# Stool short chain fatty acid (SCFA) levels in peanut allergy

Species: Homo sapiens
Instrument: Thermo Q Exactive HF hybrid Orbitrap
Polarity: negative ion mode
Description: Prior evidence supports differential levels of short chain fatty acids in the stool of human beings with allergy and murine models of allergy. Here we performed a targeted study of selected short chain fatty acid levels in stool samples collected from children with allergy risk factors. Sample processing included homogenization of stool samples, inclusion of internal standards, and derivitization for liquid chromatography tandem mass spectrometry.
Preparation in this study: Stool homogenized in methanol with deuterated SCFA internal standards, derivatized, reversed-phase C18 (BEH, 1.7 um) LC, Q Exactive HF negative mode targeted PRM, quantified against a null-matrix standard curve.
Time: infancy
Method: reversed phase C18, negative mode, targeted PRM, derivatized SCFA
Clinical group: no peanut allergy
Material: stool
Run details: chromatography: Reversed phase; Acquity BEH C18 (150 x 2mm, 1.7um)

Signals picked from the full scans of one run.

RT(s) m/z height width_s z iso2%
612 229.9370 5.6e3 5 - -
612 156.0657 5.3e3 2 - -
612 393.1534 9.0e3 4 - -
612 190.8878 5.7e3 3 - -
612 415.1354 5.7e3 2 - -
612 243.1236 7.3e3 26 - -
613 255.1060 2.2e4 4 - -
613 301.0578 1.0e4 3 - -
613 204.9662 5.7e3 2 - -
613 156.8945 5.6e3 12 - -
613 317.1084 7.4e3 3 - -
613 320.8712 6.4e3 2 - -
613 325.1118 2.5e4 5 1 -
613 171.8312 9.8e3 5 - -
613 314.0898 7.9e3 3 - -
613 180.9293 6.6e3 11 - -
613 463.1389 6.2e3 3 - -
613 299.1601 1.7e4 15 - -
614 299.1322 1.6e4 3 - -
614 235.8615 8.4e3 5 - -
614 277.9065 6.6e3 6 - -
614 282.9364 6.1e3 3 - -
614 339.9089 5.6e3 9 - -
614 278.0782 2.0e4 3 - -
614 325.0801 1.4e4 5 - -
614 174.9141 1.2e4 5 - -
614 169.0862 9.0e3 12 - -
614 297.0621 1.0e4 5 - -
614 215.1649 8.2e3 3 - -
614 394.8917 7.9e3 54 - -
615 271.1916 8.8e3 5 - -
615 324.9427 6.1e3 16 - -
615 224.8827 5.6e3 5 - -
615 165.0548 1.3e4 13 - -
615 244.1541 5.4e3 1 - -
615 206.0566 2.8e4 3 - -
615 253.1445 5.5e3 3 - -
615 269.0529 5.3e3 2 - -
616 205.0865 7.8e3 12 - -
616 369.9057 6.1e3 10 - -
616 371.1067 6.0e3 3 - -
616 331.1914 1.9e4 3 - -
616 297.2435 9.3e3 4 - -
616 449.1230 7.6e3 4 - -
616 257.1394 5.9e3 9 - -
616 423.0995 5.5e3 6 - -
616 207.0506 5.6e3 8 - -
617 325.2877 1.3e4 5 - -
617 287.1865 6.5e3 3 - -
617 299.1864 5.5e3 3 - -
617 161.0347 1.7e4 3 - -
617 338.1916 1.3e4 3 - -
617 171.8311 8.3e3 4 - -
618 248.0799 6.0e3 5 - -
618 449.1503 1.3e4 3 - -
618 187.1333 1.2e4 8 - -
618 297.0619 8.4e3 6 - -
618 341.1606 9.5e3 6 - -
618 204.9662 5.5e3 6 - -
619 463.8962 7.3e3 53 - -
619 217.9625 1.3e4 3 - -
619 323.1501 6.0e3 2 - -
619 358.8610 5.7e3 10 - -
619 200.1287 5.5e3 6 - -
619 318.0925 2.0e4 3 - -
619 264.1182 1.3e4 3 - -
619 279.9547 7.9e3 43 - -
619 171.8310 7.6e3 4 - -
620 310.1239 7.4e3 3 - -
620 381.0882 7.3e3 2 - -
620 385.8801 5.5e3 7 - -
620 184.8951 5.4e3 4 - -
620 361.2024 5.4e3 1 - -
620 305.0821 2.8e4 3 1 -
620 285.1709 1.1e4 3 - -
620 325.2912 1.1e4 3 - -
620 358.1414 1.1e4 7 - -
620 358.1778 8.2e3 20 - -
620 282.9498 7.2e3 16 - -
620 266.9100 5.4e3 4 - -
620 315.0737 2.4e4 3 - -
620 299.1864 5.3e3 3 - -
621 359.0919 9.5e3 2 - -
621 378.0694 9.0e3 3 - -
621 359.1711 6.9e3 7 - -
621 237.8974 5.8e3 4 - -
621 342.8729 5.4e3 3 - -
621 182.9879 7.3e3 23 - -
621 228.9938 6.0e3 3 - -
621 288.9005 5.9e3 11 - -
621 369.1205 1.5e4 2 - -
621 283.1010 1.4e4 13 - -
621 235.8613 8.6e3 8 - -
621 180.9291 6.1e3 7 - -
621 243.9559 6.0e3 4 - -
621 215.0921 5.5e3 15 - -
622 386.1109 1.5e4 3 - -
622 399.1697 6.5e3 2 - -
622 157.0861 5.5e3 7 - -
622 213.1492 2.3e4 5 - -
